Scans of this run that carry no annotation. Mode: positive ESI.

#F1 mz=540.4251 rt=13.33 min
mass: 270.286,523.352,297.206,298.327,522.600,327.280,455.050,482.290
int: 100,15,10,8,8,4,4,3

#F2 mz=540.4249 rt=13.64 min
mass: 270.223,297.131,523.401,522.434
int: 100,10,7,4

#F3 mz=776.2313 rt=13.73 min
mass: 741.119,503.073,184.082,371.209,429.186,521.347,758.578,445.182,280.983,716.424
int: 100,68,30,29,27,27,24,22,22,21

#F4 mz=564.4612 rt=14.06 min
mass: 508.422,270.270,546.438,265.188,536.470
int: 100,97,22,8,5

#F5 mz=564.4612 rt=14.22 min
mass: 564.457,270.248,508.397,546.477,507.384,265.124,536.445,237.107,547.347
int: 100,80,72,20,9,7,4,3,3

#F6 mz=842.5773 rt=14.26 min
mass: 783.558,824.580,782.388,724.641,784.650,722.482,814.137,757.051,184.091,757.668
int: 100,73,58,34,27,27,26,24,23,23

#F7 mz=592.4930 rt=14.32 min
mass: 298.357,574.525,321.214,299.213,575.517
int: 100,36,19,5,3

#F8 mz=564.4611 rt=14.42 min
mass: 270.253,508.388,546.461,265.127
int: 100,28,17,11

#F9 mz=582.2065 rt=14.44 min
mass: 533.085,237.047,563.559,564.567,565.607,311.018,524.340,371.101,521.450,523.271
int: 100,37,10,10,8,6,5,5,4,3

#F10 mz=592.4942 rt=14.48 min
mass: 592.500,298.332,574.507,321.221,575.472,382.312,299.290
int: 100,42,19,10,2,2,1

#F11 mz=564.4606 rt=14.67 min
mass: 564.458,270.258,508.405,546.463,265.145,507.427,237.133,536.463
int: 100,81,63,23,9,9,4,3

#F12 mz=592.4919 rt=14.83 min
mass: 298.313,574.463,321.186,382.241
int: 100,41,26,4

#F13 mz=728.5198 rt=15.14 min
mass: 184.046,471.327,711.609,710.520,472.293
int: 100,11,11,3,3

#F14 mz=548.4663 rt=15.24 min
mass: 548.467,270.279,219.174,305.211
int: 100,27,11,3

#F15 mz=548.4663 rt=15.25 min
mass: 270.239,219.153,305.108,492.404,530.445,270.877
int: 100,26,13,9,4,3

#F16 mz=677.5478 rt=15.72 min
mass: 184.073,185.077,186.077
int: 100,26,10

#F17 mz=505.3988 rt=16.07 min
mass: 496.978,487.448,505.402,446.236,445.369,486.587,362.374,447.220,461.532,488.405
int: 100,80,77,20,17,15,12,11,9,8

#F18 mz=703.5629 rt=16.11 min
mass: 184.096,185.035,684.589
int: 100,19,14

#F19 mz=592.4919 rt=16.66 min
mass: 298.282,536.437,574.421,535.457,265.080,537.338,564.545,575.491,237.102,299.301
int: 100,88,27,13,7,6,5,4,4,3

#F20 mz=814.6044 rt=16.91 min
mass: 184.073,631.469,146.981,609.488,755.458,125.000,796.594
int: 100,60,26,12,7,4,4

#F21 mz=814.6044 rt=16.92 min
mass: 755.417,756.525,631.564,510.327,184.054
int: 100,24,10,4,4

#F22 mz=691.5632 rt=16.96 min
mass: 184.022,185.022,672.477,673.521,186.018
int: 100,21,12,7,4

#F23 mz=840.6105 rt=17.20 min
mass: 781.502,802.584,782.637,184.027,803.661,627.565,657.422,780.499,524.365,603.501
int: 100,88,37,28,25,25,21,18,12,9

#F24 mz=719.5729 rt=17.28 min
mass: 184.011,701.537,595.449
int: 100,17,15

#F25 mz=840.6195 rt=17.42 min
mass: 184.073,502.328,840.608,146.982,546.454,500.314,336.960,276.106,441.454,124.999
int: 100,19,11,10,7,7,5,5,5,5

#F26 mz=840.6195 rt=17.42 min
mass: 782.557,781.484,657.544,780.558,804.466,502.324,805.640,546.397,184.124,778.472
int: 100,23,17,16,15,14,10,9,8,5

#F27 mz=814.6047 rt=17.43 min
mass: 184.073,502.329,673.516,503.332,500.306,125.000,146.981
int: 100,15,8,5,5,4,3

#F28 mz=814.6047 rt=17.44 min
mass: 673.656,755.475,673.041,674.525,629.543,756.486,184.038,796.630,502.360,544.360
int: 100,54,45,32,30,29,28,27,26,19

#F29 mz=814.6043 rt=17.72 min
mass: 756.613,184.118,755.497,778.742,673.649,779.669,661.174,796.738,631.447,500.418
int: 100,19,15,8,8,5,5,5,4,4

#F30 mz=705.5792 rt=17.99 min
mass: 184.051,185.039,686.547,687.556,186.053
int: 100,22,12,6,4

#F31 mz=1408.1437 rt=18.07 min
mass: 703.794,704.626,887.673,886.771,888.606,705.535,686.630,718.636,717.586,685.616
int: 100,84,69,50,18,17,4,3,3,3

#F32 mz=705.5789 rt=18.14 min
mass: 184.070,185.004,686.556,687.597
int: 100,20,14,3

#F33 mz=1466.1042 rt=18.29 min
mass: 733.561,732.766,734.459,747.631,746.672,916.672,915.635,1405.981,748.612
int: 100,92,20,14,12,6,5,4,3

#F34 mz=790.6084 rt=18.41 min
mass: 184.066,649.555,731.572,526.288,524.412,730.449,504.413,663.033
int: 100,27,25,7,6,4,3,3

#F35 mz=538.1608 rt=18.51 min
mass: 283.048,281.051,417.034,149.045,282.051,301.059,299.061,147.065,328.963,343.014
int: 100,91,75,52,44,42,37,34,22,20

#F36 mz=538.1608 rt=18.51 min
mass: 521.114,505.119,520.252,283.044,281.068,282.048,504.309,521.728
int: 100,41,17,12,9,5,5,4

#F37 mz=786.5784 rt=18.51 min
mass: 184.073,186.077,185.077,187.081,645.485,125.000
int: 100,43,42,8,8,4

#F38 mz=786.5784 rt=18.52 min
mass: 184.039,186.028,185.026,743.451,645.475,187.038
int: 100,51,50,37,28,12

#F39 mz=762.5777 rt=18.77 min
mass: 184.073,185.077,186.077,187.081,125.000
int: 100,36,31,5,4

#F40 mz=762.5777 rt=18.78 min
mass: 184.093,185.040,186.054,187.051
int: 100,49,42,8

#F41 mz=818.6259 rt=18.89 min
mass: 184.024,759.452,760.536,780.663,635.529
int: 100,22,13,9,4

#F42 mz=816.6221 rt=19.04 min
mass: 184.032,758.599,675.425,550.316,757.553,756.615
int: 100,24,18,14,7,4

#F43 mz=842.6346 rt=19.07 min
mass: 659.500,184.073,146.982,637.518,783.491
int: 100,66,33,17,16

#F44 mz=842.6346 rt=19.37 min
mass: 784.569,783.530,782.605,184.068,701.587
int: 100,42,16,5,3

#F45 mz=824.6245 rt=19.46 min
mass: 765.476,766.532,184.072,764.648,641.544,807.751,792.522,683.544,544.355
int: 100,86,15,14,6,4,4,4,3

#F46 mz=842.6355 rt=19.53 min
mass: 784.607,783.561,184.065,782.524,458.313,810.706,701.571
int: 100,30,16,9,8,4,4

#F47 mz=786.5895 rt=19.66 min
mass: 184.054,185.038,186.013,743.519
int: 100,26,8,5

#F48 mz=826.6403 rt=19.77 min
mass: 184.020,767.503,768.658,826.643,464.482,808.936,627.559,462.418,764.759,766.473
int: 100,96,61,20,14,13,9,9,7,7

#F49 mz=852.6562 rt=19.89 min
mass: 793.551,794.639,183.993,792.745,669.669,490.358,834.686,536.250,478.368,833.720
int: 100,60,17,16,15,10,8,8,7,6

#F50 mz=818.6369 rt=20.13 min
mass: 760.593,184.024,759.531,758.591,578.346,677.528
int: 100,60,22,11,5,4

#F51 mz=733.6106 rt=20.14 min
mass: 184.057,185.036,714.664,715.664,186.035
int: 100,19,14,6,4

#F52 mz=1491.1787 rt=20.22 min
mass: 943.587,760.564,731.599,774.583,730.961,745.545
int: 100,82,51,9,4,4

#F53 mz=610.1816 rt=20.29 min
mass: 355.070,221.084,281.051,400.985,266.999,285.010,149.045,415.037,299.062,147.066
int: 100,33,24,17,17,16,12,10,10,7

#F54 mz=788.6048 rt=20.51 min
mass: 184.066,185.025,186.131
int: 100,25,11

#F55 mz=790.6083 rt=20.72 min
mass: 184.073,186.077,185.077,187.081,125.000
int: 100,42,42,10,4

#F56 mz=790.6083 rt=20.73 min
mass: 184.030,186.029,185.035,187.049
int: 100,45,43,11

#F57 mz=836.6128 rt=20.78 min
mass: 184.009,776.548,777.547,652.523
int: 100,20,12,4

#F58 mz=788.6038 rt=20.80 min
mass: 184.034,185.025,186.050
int: 100,23,10

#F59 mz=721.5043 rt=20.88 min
mass: 184.071,663.481,185.154,280.278,597.627,596.501,186.014,685.540,479.391,577.540
int: 100,40,32,30,21,12,12,10,8,7

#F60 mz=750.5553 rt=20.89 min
mass: 390.235,364.269,184.048,392.241,626.561,387.280,663.454,732.525,185.018,625.454
int: 100,98,62,61,45,42,36,33,17,17

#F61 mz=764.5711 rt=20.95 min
mass: 378.290,404.205,387.320,361.347,746.463,663.354,623.525,184.039,280.242,404.877
int: 100,99,38,20,19,8,8,5,4,3

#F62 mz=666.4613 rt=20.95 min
mass: 497.272,498.274,554.338,553.335,610.400,496.269,441.210,609.398,552.333,442.212
int: 100,98,92,54,35,33,14,10,10,9

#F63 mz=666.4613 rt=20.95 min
mass: 610.419,609.492,554.359,553.389,608.504
int: 100,35,12,8,4

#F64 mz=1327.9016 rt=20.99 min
mass: 664.584,665.503,663.640,608.575,607.456,552.376,496.350,495.386,440.193,609.469
int: 100,68,55,39,35,27,26,22,15,14

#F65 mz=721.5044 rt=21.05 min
mass: 184.053,185.077,663.774,186.056,608.369,664.426,187.029,479.514
int: 100,12,8,7,6,6,5,4

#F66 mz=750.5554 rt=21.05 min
mass: 390.260,732.528,663.481,364.411,183.996,625.608,609.594,361.289,626.561,664.685
int: 100,17,11,9,9,7,6,6,6,5

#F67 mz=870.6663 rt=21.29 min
mass: 184.073,308.001,351.277,777.449,234.943,508.257,372.855,241.068,247.125,612.343
int: 100,9,7,6,6,6,6,6,5,5

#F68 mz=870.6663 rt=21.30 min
mass: 812.566,811.518,810.467
int: 100,15,4

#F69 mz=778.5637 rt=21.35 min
mass: 393.274,392.294,390.247,760.538,394.243,386.254,389.278,387.275,385.230,637.467
int: 100,70,57,51,49,35,23,22,16,12

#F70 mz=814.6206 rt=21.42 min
mass: 184.040,185.052,771.508,186.026,796.621,367.142
int: 100,24,11,6,5,3

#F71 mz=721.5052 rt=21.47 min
mass: 184.066,721.515,185.077,662.549,597.598,469.361,703.735
int: 100,31,9,9,6,5,4

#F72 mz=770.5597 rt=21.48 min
mass: 629.636,184.121,630.422,502.312,364.231
int: 100,47,30,4,3

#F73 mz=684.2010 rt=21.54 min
mass: 341.018,355.070,359.029,221.084,429.088,149.045,281.051,225.043,400.985,147.066
int: 100,47,42,40,22,21,18,18,15,13

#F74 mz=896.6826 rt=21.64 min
mass: 838.682,837.738,836.557
int: 100,9,6

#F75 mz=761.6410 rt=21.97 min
mass: 184.095,185.007,742.643,743.649
int: 100,17,16,4

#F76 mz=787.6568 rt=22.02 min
mass: 184.049,769.650,185.031,186.035
int: 100,27,24,10

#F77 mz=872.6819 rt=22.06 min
mass: 814.705,813.700,184.080,812.696,842.436,689.624,309.346,854.935
int: 100,21,10,9,7,5,5,3

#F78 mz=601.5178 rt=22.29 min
mass: 545.461,527.448,319.362,509.443,339.274,263.215,583.473,265.242,245.246,337.275
int: 100,86,39,35,33,30,27,26,17,11

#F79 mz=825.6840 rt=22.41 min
mass: 184.017,765.603,766.578,807.694,184.974,642.545
int: 100,20,18,9,7,3

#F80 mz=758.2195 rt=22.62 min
mass: 281.051,341.017,415.036,221.084,299.062,355.070,149.045,184.073,359.028,147.066
int: 100,72,48,46,41,40,40,32,31,25

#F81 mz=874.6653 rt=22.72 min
mass: 814.669,815.577,184.048,813.945,526.338
int: 100,49,25,13,7

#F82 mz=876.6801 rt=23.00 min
mass: 184.021,816.665,692.642,693.619,590.487,817.667
int: 100,12,11,10,5,4

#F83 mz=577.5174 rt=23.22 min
mass: 577.525,265.277,239.224,313.301,247.250,321.285,135.060,137.095,503.586,237.279
int: 100,50,26,23,12,8,6,5,4,4

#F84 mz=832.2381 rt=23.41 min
mass: 355.070,281.051,221.084,184.073,341.018,149.045,415.037,299.062,147.066,285.010
int: 100,56,49,37,34,25,23,23,15,15

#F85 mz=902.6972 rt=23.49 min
mass: 184.002,842.589,843.549,883.569,884.534,592.419,841.590,719.655,885.680
int: 100,44,27,17,17,8,7,4,3

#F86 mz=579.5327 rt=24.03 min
mass: 579.527,239.196,267.217,137.087,123.076,249.244,221.185,151.080,165.173,301.130
int: 100,37,29,7,7,6,4,4,4,3

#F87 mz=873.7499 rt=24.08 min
mass: 855.531,837.674,838.685,635.438,856.543,614.507,690.520,814.550,613.449,562.529
int: 100,84,58,52,52,50,50,38,25,24

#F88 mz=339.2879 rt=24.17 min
mass: 265.246,247.223,339.289,135.081,121.072,95.103,321.296,149.112,109.105,97.104
int: 100,42,28,22,20,19,18,17,17,13

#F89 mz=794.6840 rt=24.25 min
mass: 264.268,265.272,184.073,252.269,282.279,617.642,283.282,253.272,633.637
int: 100,52,49,12,10,6,6,5,4

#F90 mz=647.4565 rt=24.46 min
mass: 647.458,441.292,347.177,442.295,591.396,385.229,403.240,592.400,147.117,189.164
int: 100,14,5,4,4,2,1,1,1,1

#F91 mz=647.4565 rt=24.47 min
mass: 647.452,441.297,591.388,385.255,347.187,442.165
int: 100,50,17,6,4,3

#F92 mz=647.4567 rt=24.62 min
mass: 647.450,441.284,591.418,385.252,347.195
int: 100,50,17,5,3

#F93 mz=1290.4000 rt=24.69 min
mass: 1272.968,1273.901,1231.600,1206.578,1255.013,1237.040,1245.928,706.788,907.623,1159.041
int: 100,79,73,48,48,35,35,35,33,32

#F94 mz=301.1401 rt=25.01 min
mass: 283.273,245.173,241.289,255.232,259.215,265.313,217.108,199.219,145.183,189.153
int: 100,51,33,24,21,14,10,10,10,10

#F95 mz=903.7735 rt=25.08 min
mass: 867.696,779.297,798.762,212.835,688.300,397.182,575.754,335.303,176.079,406.463
int: 100,35,31,27,27,26,25,25,24,22

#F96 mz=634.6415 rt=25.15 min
mass: 615.703,616.555,265.285,603.647,266.254,282.340,368.427,283.312,369.433,604.617
int: 100,49,43,16,12,5,5,5,4,4

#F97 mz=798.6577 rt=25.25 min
mass: 184.073,575.503,161.132,185.077,615.630,525.399,501.393,124.999,209.945,114.962
int: 100,24,23,11,8,6,6,6,4,4

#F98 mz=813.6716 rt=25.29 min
mass: 796.677,813.667,492.410,602.539,598.475,494.420,600.521,491.400,599.510,493.398
int: 100,36,32,29,25,23,20,20,18,14

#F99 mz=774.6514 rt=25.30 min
mass: 551.520,573.501,550.565,501.399,757.674,503.435,575.501,502.442,500.397,453.396
int: 100,88,73,42,39,36,24,20,20,19

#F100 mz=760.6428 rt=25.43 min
mass: 577.449,487.341,743.554,537.462,461.327
int: 100,16,13,11,4

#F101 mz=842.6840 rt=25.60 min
mass: 575.547,825.737,569.434,545.446,824.746,697.621,577.542,546.530,233.131
int: 100,32,27,16,9,9,5,3,3

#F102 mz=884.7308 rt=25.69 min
mass: 575.499,867.745,625.513,573.585,867.144,849.675,563.472,611.448
int: 100,50,17,13,7,6,6,5

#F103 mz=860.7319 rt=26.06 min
mass: 549.475,843.714,577.515,575.492,825.649,603.526,843.070,587.459,601.508
int: 100,51,15,10,7,6,5,5,4

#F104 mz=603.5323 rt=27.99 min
mass: 265.261,339.287,247.239,321.294,529.493,135.114,149.170,165.155,163.156,547.494
int: 100,29,25,18,18,9,8,5,5,4

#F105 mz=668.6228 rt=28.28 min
mass: 370.411,371.398,369.373,651.672,372.055
int: 100,66,28,11,4

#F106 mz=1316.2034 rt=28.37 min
mass: 1298.094,1299.153,1297.121,1226.082,1183.883,975.986,1280.384,1271.845,1267.903,1227.141
int: 100,73,30,14,14,13,12,8,8,8

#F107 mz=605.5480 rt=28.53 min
mass: 605.556,265.221,267.230,247.242,341.305,321.290,266.242,531.487,135.097,149.143
int: 100,82,29,21,19,13,11,10,8,7

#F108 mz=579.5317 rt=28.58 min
mass: 579.526,239.193,267.255,266.258,265.251,240.198,137.113,123.118,151.162,249.223
int: 100,32,20,14,13,7,6,5,5,4

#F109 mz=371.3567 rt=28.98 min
mass: 244.236,260.258,258.277,288.288,274.280,243.284,216.229,234.273,259.292,230.241
int: 100,70,66,64,52,50,41,41,34,34

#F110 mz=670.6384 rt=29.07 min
mass: 370.385,303.192,653.598,371.440,652.623,301.335,635.342,302.353,443.282,555.379
int: 100,98,89,72,62,26,17,13,12,10

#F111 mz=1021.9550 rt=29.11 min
mass: 369.331,370.337,652.636,738.723,963.900,651.661,732.705,690.650,739.726,650.622
int: 100,81,55,52,49,38,33,30,26,26

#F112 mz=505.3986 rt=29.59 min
mass: 496.995,487.225,447.026,488.316,445.045,253.030,463.306,420.924,266.225,431.514
int: 100,47,28,17,16,14,13,11,10,9

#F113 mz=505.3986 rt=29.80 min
mass: 487.260,496.821,497.460,445.229,447.184,461.156,419.750,488.207,429.288,387.133
int: 100,89,45,38,31,20,20,19,18,18

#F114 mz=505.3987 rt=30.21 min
mass: 496.821,487.461,447.164,445.172,488.517,497.439,419.875,387.201,423.225,420.939
int: 100,55,55,51,34,30,24,23,19,17

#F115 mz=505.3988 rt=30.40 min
mass: 496.978,487.308,447.201,445.142,488.155,446.179,419.993,423.058,329.242,469.547
int: 100,76,31,27,24,19,14,13,13,12

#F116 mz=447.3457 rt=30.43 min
mass: 290.135,141.081,289.095,142.072,85.082,308.139,99.089,307.165,149.065,86.096
int: 100,93,73,51,35,34,27,20,11,10

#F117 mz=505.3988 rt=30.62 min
mass: 497.013,487.179,447.128,419.871,445.100,488.227,463.163,421.035,446.021,333.254
int: 100,73,44,29,26,19,17,15,14,14

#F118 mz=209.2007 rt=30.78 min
mass: 149.007,191.029,167.056,182.184,139.108,153.151
int: 100,83,45,27,24,6

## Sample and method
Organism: Homo sapiens
Material: plasma
Extract: modified Folch chloroform/methanol
Method: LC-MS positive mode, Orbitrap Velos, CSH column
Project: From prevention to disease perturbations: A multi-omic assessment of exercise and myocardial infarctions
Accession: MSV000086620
